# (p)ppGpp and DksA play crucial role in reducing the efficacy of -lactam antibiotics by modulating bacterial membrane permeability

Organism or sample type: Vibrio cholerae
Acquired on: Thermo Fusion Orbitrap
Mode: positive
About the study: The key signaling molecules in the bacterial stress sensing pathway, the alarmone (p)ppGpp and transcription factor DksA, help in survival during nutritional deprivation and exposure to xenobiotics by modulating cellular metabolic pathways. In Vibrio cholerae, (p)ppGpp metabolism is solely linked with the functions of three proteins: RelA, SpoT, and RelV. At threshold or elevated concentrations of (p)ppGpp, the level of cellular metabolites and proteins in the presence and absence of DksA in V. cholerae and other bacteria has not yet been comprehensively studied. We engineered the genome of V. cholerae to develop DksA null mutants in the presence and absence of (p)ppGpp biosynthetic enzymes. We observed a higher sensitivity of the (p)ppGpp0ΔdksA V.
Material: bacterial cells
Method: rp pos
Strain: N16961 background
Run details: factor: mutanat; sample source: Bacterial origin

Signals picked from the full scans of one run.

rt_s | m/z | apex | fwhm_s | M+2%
146 | 130.965 | 1.6e4 | 12 | -
146 | 135.945 | 7.3e3 | 103 | -
146 | 217.107 | 6.6e3 | 74 | -
146 | 142.167 | 5.1e3 | 74 | -
146 | 201.112 | 5.0e3 | 11 | -
146 | 118.094 | 4.5e3 | 18 | -
146 | 229.180 | 4.0e3 | 46 | -
146 | 158.081 | 3.5e3 | 39 | -
148 | 113.035 | 2.1e4 | 16 | -
148 | 245.077 | 1.7e4 | 12 | -
148 | 141.091 | 1.1e4 | 12 | -
148 | 455.407 | 8.4e3 | 35 | -
148 | 70.065 | 5.6e3 | 103 | -
148 | 175.111 | 3.7e3 | 21 | -
148 | 435.295 | 3.7e3 | 18 | -
150 | 179.107 | 6.7e3 | 60 | -
150 | 299.126 | 5.8e3 | 144 | -
150 | 166.986 | 5.4e3 | 131 | -
150 | 107.001 | 5.1e3 | 41 | -
150 | 83.049 | 5.0e3 | 96 | -
150 | 100.076 | 3.9e3 | 30 | -
150 | 189.112 | 3.4e3 | 19 | -
150 | 152.017 | 2.9e3 | 27 | -
151 | 265.253 | 7.4e3 | 140 | -
151 | 258.251 | 6.8e3 | 57 | -
151 | 177.992 | 6.6e3 | 188 | -
151 | 193.121 | 5.2e3 | 50 | -
151 | 280.097 | 4.8e3 | 14 | -
151 | 594.158 | 4.8e3 | 94 | -
151 | 392.288 | 4.6e3 | 82 | -
151 | 225.149 | 4.1e3 | 27 | -
151 | 465.128 | 4.0e3 | 14 | -
151 | 124.120 | 3.5e3 | 19 | -
153 | 136.076 | 2.2e4 | 12 | -
153 | 167.055 | 1.2e4 | 156 | -
153 | 464.143 | 1.1e4 | 309 | -
153 | 167.107 | 1.1e4 | 14 | -
153 | 164.948 | 9.2e3 | 113 | -
153 | 209.190 | 8.9e3 | 97 | -
153 | 149.045 | 8.6e3 | 156 | -
153 | 123.044 | 7.3e3 | 25 | -
153 | 146.938 | 5.8e3 | 133 | -
153 | 237.185 | 5.3e3 | 19 | -
153 | 321.319 | 4.3e3 | 43 | -
153 | 242.220 | 3.8e3 | 14 | -
155 | 141.091 | 1.2e4 | 18 | -
155 | 331.284 | 8.0e3 | 105 | -
155 | 300.061 | 6.0e3 | 140 | -
155 | 270.251 | 4.3e3 | 28 | -
155 | 181.071 | 2.9e3 | 21 | -
157 | 183.102 | 7.8e3 | 21 | -
157 | 282.279 | 4.9e3 | 37 | -
157 | 278.183 | 4.5e3 | 50 | -
157 | 176.985 | 4.3e3 | 112 | -
157 | 535.189 | 4.0e3 | 12 | -
157 | 143.959 | 3.9e3 | 32 | -
157 | 153.034 | 3.8e3 | 32 | -
157 | 141.055 | 3.7e3 | 30 | -
157 | 267.268 | 3.3e3 | 12 | -
157 | 223.097 | 3.3e3 | 25 | -
157 | 226.060 | 3.0e3 | 16 | -
159 | 130.965 | 1.9e4 | 35 | -
159 | 134.987 | 1.4e4 | 112 | -
159 | 406.353 | 6.0e3 | 7 | -
159 | 97.029 | 4.9e3 | 64 | -
159 | 191.179 | 4.6e3 | 60 | -
159 | 234.952 | 4.6e3 | 39 | -
159 | 241.253 | 4.6e3 | 62 | -
159 | 105.935 | 4.3e3 | 37 | -
159 | 88.039 | 4.0e3 | 21 | -
159 | 159.065 | 3.9e3 | 60 | -
159 | 359.316 | 2.9e3 | 18 | -
159 | 91.054 | 2.8e3 | 12 | -
160 | 118.943 | 2.7e4 | 117 | -
160 | 149.133 | 7.6e3 | 260 | -
160 | 143.118 | 6.1e3 | 9 | -
160 | 464.131 | 5.1e3 | 76 | -
160 | 272.230 | 3.3e3 | 19 | -
162 | 119.086 | 1.3e4 | 158 | -
162 | 152.997 | 1.1e4 | 113 | -
162 | 374.103 | 9.4e3 | 30 | -
162 | 163.112 | 9.2e3 | 128 | -
162 | 107.049 | 9.0e3 | 133 | -
162 | 163.018 | 7.7e3 | 96 | -
162 | 113.023 | 5.5e3 | 37 | -
162 | 207.211 | 4.8e3 | 30 | -
162 | 362.086 | 4.3e3 | 14 | -
162 | 155.134 | 3.6e3 | 48 | -
164 | 205.195 | 2.0e4 | 456 | -
164 | 184.969 | 8.8e3 | 58 | -
164 | 253.216 | 8.2e3 | 161 | -
164 | 173.154 | 7.1e3 | 87 | -
164 | 165.139 | 6.0e3 | 216 | -
164 | 84.081 | 5.4e3 | 85 | -
164 | 131.951 | 4.3e3 | 19 | -
164 | 301.059 | 4.1e3 | 21 | -
164 | 197.117 | 3.5e3 | 25 | -
166 | 149.961 | 3.1e4 | 156 | -
166 | 106.992 | 1.0e4 | 112 | -
166 | 373.081 | 6.2e3 | 78 | -
166 | 115.039 | 5.7e3 | 14 | -
166 | 394.347 | 5.0e3 | 106 | -
166 | 189.001 | 4.8e3 | 73 | -
166 | 175.148 | 4.6e3 | 37 | -
166 | 251.201 | 3.8e3 | 16 | -
166 | 141.014 | 3.6e3 | 18 | -
166 | 201.112 | 3.4e3 | 11 | -
166 | 141.114 | 3.1e3 | 14 | -
166 | 195.967 | 3.1e3 | 21 | -
166 | 334.303 | 2.8e3 | 11 | -
167 | 136.953 | 1.5e4 | 113 | -
167 | 185.165 | 1.4e4 | 12 | -
167 | 171.102 | 7.9e3 | 46 | -
167 | 177.127 | 4.7e3 | 25 | -
167 | 520.139 | 4.3e3 | 25 | -
167 | 178.964 | 4.0e3 | 12 | -
167 | 139.139 | 4.0e3 | 18 | -
169 | 132.998 | 9.6e3 | 105 | -
169 | 163.940 | 7.7e3 | 89 | -
169 | 206.198 | 4.8e3 | 62 | -
169 | 161.970 | 4.3e3 | 25 | -
169 | 161.117 | 4.1e3 | 37 | -
169 | 428.382 | 4.0e3 | 51 | -
169 | 279.272 | 2.7e3 | 27 | -
171 | 176.038 | 3.5e4 | 11 | -
171 | 125.003 | 8.9e3 | 101 | -
171 | 299.100 | 6.7e3 | 11 | -
171 | 323.064 | 5.7e3 | 16 | -
171 | 250.201 | 4.4e3 | 23 | -
171 | 143.997 | 4.4e3 | 67 | -
171 | 306.243 | 3.8e3 | 37 | -
171 | 113.019 | 3.4e3 | 19 | -
171 | 112.084 | 3.3e3 | 9 | -
171 | 245.949 | 3.3e3 | 25 | -
171 | 179.179 | 3.0e3 | 30 | -
173 | 100.039 | 4.4e3 | 69 | -
173 | 90.063 | 4.3e3 | 51 | -
173 | 100.076 | 4.1e3 | 28 | -
173 | 88.990 | 2.7e3 | 14 | -
174 | 406.353 | 1.1e4 | 9 | -
174 | 141.091 | 1.0e4 | 12 | -
174 | 111.044 | 8.8e3 | 374 | -
174 | 406.146 | 6.5e3 | 14 | -
174 | 348.311 | 4.1e3 | 12 | -
174 | 107.951 | 3.9e3 | 44 | -
174 | 111.055 | 3.7e3 | 11 | -
174 | 617.199 | 2.8e3 | 16 | -
176 | 105.003 | 2.5e4 | 124 | -
176 | 97.101 | 2.0e4 | 218 | -
176 | 177.956 | 2.0e4 | 144 | -
176 | 229.216 | 1.1e4 | 144 | -
176 | 183.101 | 8.4e3 | 12 | -
176 | 187.169 | 4.8e3 | 115 | -
176 | 128.107 | 4.1e3 | 64 | -
178 | 133.086 | 3.3e4 | 332 | -
178 | 71.049 | 9.1e3 | 62 | -
178 | 211.206 | 6.9e3 | 154 | -
178 | 431.068 | 6.2e3 | 80 | -
178 | 651.107 | 5.3e3 | 20 | -
178 | 179.106 | 4.7e3 | 18 | -
178 | 112.076 | 4.5e3 | 57 | -
178 | 153.054 | 4.2e3 | 9 | -
178 | 636.145 | 3.6e3 | 11 | -
180 | 281.074 | 2.4e4 | 14 | -
180 | 429.089 | 1.9e4 | 268 | -
180 | 106.004 | 5.0e3 | 58 | -
180 | 243.196 | 3.9e3 | 25 | -
180 | 158.126 | 3.7e3 | 14 | -
180 | 115.087 | 2.9e3 | 20 | -
180 | 215.128 | 2.8e3 | 16 | -
182 | 224.067 | 1.5e4 | 184 | -
182 | 166.072 | 1.2e4 | 9 | -
182 | 86.105 | 6.9e3 | 43 | -
182 | 225.183 | 6.2e3 | 135 | -
182 | 174.128 | 5.7e3 | 85 | -
182 | 97.008 | 5.2e3 | 37 | -
182 | 241.205 | 4.5e3 | 28 | -
182 | 213.123 | 4.1e3 | 48 | -
182 | 95.049 | 3.7e3 | 27 | -
183 | 141.091 | 1.1e4 | 11 | -
183 | 215.201 | 5.1e3 | 122 | -
183 | 148.060 | 4.5e3 | 18 | -
183 | 270.058 | 4.0e3 | 7 | -
183 | 711.127 | 3.6e3 | 18 | -
183 | 136.076 | 3.5e3 | 14 | -
183 | 206.198 | 3.0e3 | 23 | -
183 | 107.052 | 2.6e3 | 12 | -
185 | 120.981 | 2.6e4 | 163 | -
185 | 291.119 | 8.3e3 | 16 | -
185 | 248.077 | 7.7e3 | 11 | -
185 | 657.124 | 6.5e3 | 21 | -
185 | 75.081 | 6.4e3 | 138 | -
185 | 177.007 | 3.7e3 | 16 | -
185 | 270.251 | 3.6e3 | 39 | -
185 | 143.034 | 3.3e3 | 34 | -
187 | 135.081 | 2.0e4 | 218 | -
187 | 635.141 | 1.8e4 | 23 | -
187 | 390.111 | 1.7e4 | 174 | -
187 | 326.057 | 7.9e3 | 12 | -
187 | 239.237 | 5.9e3 | 112 | -
187 | 107.001 | 4.7e3 | 20 | -
187 | 100.112 | 4.2e3 | 21 | -
187 | 253.180 | 3.7e3 | 28 | -
187 | 250.188 | 3.5e3 | 12 | -
189 | 197.190 | 7.9e3 | 183 | -
189 | 637.118 | 5.4e3 | 23 | -
189 | 177.127 | 3.9e3 | 7 | -
189 | 152.016 | 3.2e3 | 18 | -
190 | 220.064 | 2.3e4 | 11 | -
190 | 149.096 | 7.1e3 | 73 | -
190 | 237.184 | 5.4e3 | 27 | -
190 | 256.160 | 4.6e3 | 23 | -
190 | 124.120 | 4.5e3 | 23 | -
190 | 442.301 | 3.9e3 | 21 | -
190 | 153.054 | 3.6e3 | 23 | -
190 | 431.086 | 3.2e3 | 9 | -
190 | 117.102 | 2.7e3 | 23 | -
192 | 85.065 | 1.6e4 | 209 | -
192 | 193.122 | 6.4e3 | 51 | -
192 | 373.081 | 5.9e3 | 23 | -
192 | 165.127 | 5.8e3 | 92 | -
192 | 469.099 | 5.0e3 | 76 | -
192 | 306.243 | 4.0e3 | 14 | -
192 | 161.117 | 3.9e3 | 16 | -
192 | 104.034 | 3.8e3 | 9 | -
192 | 279.272 | 3.8e3 | 16 | -
194 | 101.096 | 2.7e4 | 195 | -
194 | 225.060 | 2.1e4 | 191 | -
194 | 93.070 | 9.5e3 | 222 | -
194 | 131.951 | 4.3e3 | 30 | -
194 | 88.039 | 3.8e3 | 25 | -
194 | 267.196 | 3.4e3 | 14 | -
196 | 217.216 | 3.0e4 | 250 | -
196 | 139.018 | 1.7e4 | 379 | -
196 | 99.044 | 1.0e4 | 181 | -
196 | 221.084 | 7.8e3 | 76 | -
196 | 146.081 | 5.7e3 | 112 | -
196 | 241.253 | 4.1e3 | 39 | -
196 | 211.133 | 3.8e3 | 11 | -
196 | 203.107 | 3.7e3 | 19 | -
198 | 127.050 | 1.3e4 | 11 | -
198 | 115.039 | 7.6e3 | 18 | -
198 | 223.160 | 6.5e3 | 18 | -
198 | 251.237 | 3.9e3 | 25 | -
198 | 272.267 | 2.9e3 | 18 | -
199 | 255.268 | 1.2e4 | 172 | -
199 | 374.103 | 7.1e3 | 23 | -
199 | 95.049 | 5.1e3 | 14 | -
199 | 226.159 | 4.8e3 | 126 | -
199 | 158.126 | 3.4e3 | 18 | -
199 | 189.112 | 3.3e3 | 23 | -
199 | 102.063 | 3.2e3 | 14 | -
201 | 215.139 | 3.0e4 | 11 | -
201 | 375.095 | 1.4e4 | 207 | -
201 | 299.258 | 1.1e4 | 105 | -
201 | 357.067 | 7.3e3 | 204 | -
201 | 383.168 | 5.2e3 | 85 | -
201 | 100.112 | 4.9e3 | 32 | -
201 | 161.970 | 3.8e3 | 18 | -
201 | 362.139 | 3.7e3 | 37 | -
201 | 272.230 | 3.6e3 | 20 | -
201 | 617.198 | 3.2e3 | 21 | -
203 | 276.155 | 9.9e3 | 9 | -
205 | 148.976 | 3.4e4 | 18 | -
205 | 227.938 | 9.5e3 | 99 | -
205 | 321.319 | 4.7e3 | 21 | -
205 | 80.948 | 4.1e3 | 25 | -
205 | 205.988 | 3.9e3 | 18 | -
206 | 141.164 | 3.1e4 | 365 | -
206 | 139.148 | 1.1e4 | 351 | -
206 | 248.967 | 8.6e3 | 128 | -
206 | 223.160 | 6.5e3 | 73 | -
206 | 207.159 | 4.0e3 | 16 | -
208 | 259.093 | 1.4e4 | 11 | -
208 | 199.133 | 6.2e3 | 184 | -
208 | 115.039 | 5.6e3 | 19 | -
208 | 252.189 | 4.4e3 | 28 | -
208 | 172.141 | 4.4e3 | 85 | -
208 | 237.184 | 4.4e3 | 37 | -
208 | 322.993 | 4.1e3 | 14 | -
208 | 442.301 | 3.9e3 | 25 | -
210 | 167.107 | 1.2e4 | 58 | -
210 | 159.138 | 1.1e4 | 206 | -
210 | 193.122 | 4.8e3 | 28 | -
212 | 183.102 | 9.9e3 | 14 | -
212 | 334.161 | 7.8e3 | 7 | -
212 | 142.167 | 5.0e3 | 39 | -
212 | 431.086 | 4.6e3 | 48 | -
212 | 131.034 | 4.5e3 | 11 | -
212 | 93.013 | 4.2e3 | 37 | -
212 | 145.086 | 4.1e3 | 19 | -
212 | 243.196 | 3.8e3 | 16 | -
212 | 219.211 | 3.3e3 | 14 | -
212 | 72.081 | 3.3e3 | 18 | -
213 | 373.081 | 5.7e3 | 41 | -
213 | 465.128 | 3.9e3 | 19 | -
213 | 164.979 | 3.5e3 | 18 | -
215 | 463.146 | 1.5e4 | 358 | -
215 | 118.050 | 5.3e3 | 348 | -
215 | 193.029 | 4.8e3 | 103 | -
215 | 151.975 | 4.6e3 | 90 | -
215 | 464.131 | 4.3e3 | 19 | -
215 | 211.133 | 4.2e3 | 19 | -
215 | 150.113 | 4.0e3 | 18 | -
215 | 206.067 | 3.9e3 | 48 | -
215 | 242.220 | 3.8e3 | 14 | -
215 | 173.080 | 3.4e3 | 35 | -
215 | 163.074 | 2.9e3 | 16 | -
215 | 197.116 | 2.6e3 | 12 | -
217 | 680.110 | 8.2e3 | 48 | -
217 | 129.066 | 4.9e3 | 96 | -
217 | 247.206 | 4.1e3 | 27 | -
217 | 245.949 | 3.7e3 | 25 | -
217 | 117.102 | 3.7e3 | 11 | -
217 | 152.969 | 2.9e3 | 11 | -
219 | 130.965 | 1.7e4 | 94 | -
219 | 162.991 | 1.6e4 | 25 | -
219 | 183.102 | 9.9e3 | 27 | -
219 | 313.274 | 6.2e3 | 335 | -
219 | 165.164 | 5.8e3 | 206 | -
219 | 251.201 | 5.1e3 | 12 | -
219 | 255.196 | 4.9e3 | 34 | -
219 | 205.122 | 4.6e3 | 112 | -
219 | 173.079 | 4.5e3 | 23 | -
219 | 348.070 | 4.2e3 | 25 | -
219 | 143.959 | 4.0e3 | 43 | -
219 | 293.288 | 3.9e3 | 32 | -
219 | 239.149 | 3.9e3 | 14 | -
219 | 166.986 | 3.7e3 | 12 | -
221 | 449.122 | 5.6e3 | 82 | -
221 | 187.097 | 5.4e3 | 66 | -
221 | 203.128 | 4.1e3 | 16 | -
221 | 256.160 | 4.1e3 | 46 | -
221 | 102.128 | 3.7e3 | 28 | -
222 | 256.079 | 4.9e3 | 27 | -
222 | 163.039 | 4.6e3 | 51 | -
222 | 431.068 | 4.4e3 | 9 | -
222 | 428.382 | 4.3e3 | 27 | -
222 | 163.075 | 3.7e3 | 14 | -
222 | 161.970 | 3.4e3 | 25 | -
222 | 161.133 | 3.1e3 | 14 | -
222 | 145.035 | 2.8e3 | 9 | -
224 | 234.097 | 2.7e4 | 28 | -
224 | 380.112 | 2.6e4 | 7 | -
224 | 116.017 | 4.2e3 | 16 | -
226 | 129.055 | 3.1e4 | 9 | -
226 | 136.062 | 2.5e4 | 7 | -
226 | 162.991 | 1.7e4 | 7 | -
226 | 161.096 | 6.5e3 | 58 | -
226 | 201.112 | 3.6e3 | 37 | -
226 | 70.065 | 3.4e3 | 16 | -
228 | 526.641 | 2.0e4 | 19 | -
228 | 141.091 | 1.2e4 | 46 | -
228 | 147.014 | 7.5e3 | 144 | -
228 | 117.055 | 4.8e3 | 119 | -
228 | 103.039 | 4.2e3 | 25 | -
228 | 203.143 | 3.7e3 | 51 | -
229 | 148.976 | 3.1e4 | 30 | -
229 | 346.055 | 7.1e3 | 27 | -
229 | 241.954 | 4.6e3 | 41 | -
229 | 292.220 | 4.2e3 | 32 | -
229 | 236.209 | 3.9e3 | 34 | -
229 | 488.095 | 3.7e3 | 9 | -
229 | 617.197 | 3.2e3 | 23 | -
231 | 314.091 | 1.2e4 | 5 | -
231 | 100.039 | 4.3e3 | 23 | -
231 | 179.106 | 3.9e3 | 30 | -
231 | 143.082 | 3.8e3 | 12 | -
231 | 267.232 | 3.8e3 | 18 | -
233 | 131.070 | 9.5e3 | 9 | -
233 | 156.146 | 7.1e3 | 420 | -
233 | 146.081 | 6.6e3 | 28 | -
233 | 178.964 | 5.7e3 | 67 | -
233 | 241.180 | 4.7e3 | 108 | -
235 | 115.039 | 6.3e3 | 12 | -
235 | 148.060 | 4.9e3 | 25 | -
235 | 74.068 | 4.7e3 | 46 | -
235 | 255.196 | 4.4e3 | 12 | -
235 | 201.185 | 3.7e3 | 23 | -
235 | 96.089 | 3.5e3 | 27 | -
237 | 322.055 | 2.8e4 | 7 | -
237 | 219.134 | 2.3e4 | 11 | -
237 | 126.055 | 6.0e3 | 147 | -
237 | 348.160 | 4.8e3 | 58 | -
237 | 289.237 | 3.7e3 | 32 | -
238 | 361.172 | 8.5e3 | 12 | -
238 | 72.045 | 7.4e3 | 294 | -
238 | 213.149 | 6.9e3 | 126 | -
238 | 313.214 | 5.8e3 | 82 | -
238 | 139.050 | 4.9e3 | 82 | -
240 | 387.122 | 3.5e4 | 9 | -
240 | 902.172 | 3.4e4 | 16 | -
240 | 165.091 | 2.8e4 | 11 | -
240 | 476.188 | 1.4e4 | 12 | -
240 | 276.119 | 9.5e3 | 16 | -
240 | 151.148 | 5.9e3 | 200 | -
240 | 243.196 | 4.0e3 | 11 | -
242 | 605.676 | 2.2e4 | 12 | -
242 | 924.154 | 1.7e4 | 14 | -
242 | 404.127 | 1.1e4 | 66 | -
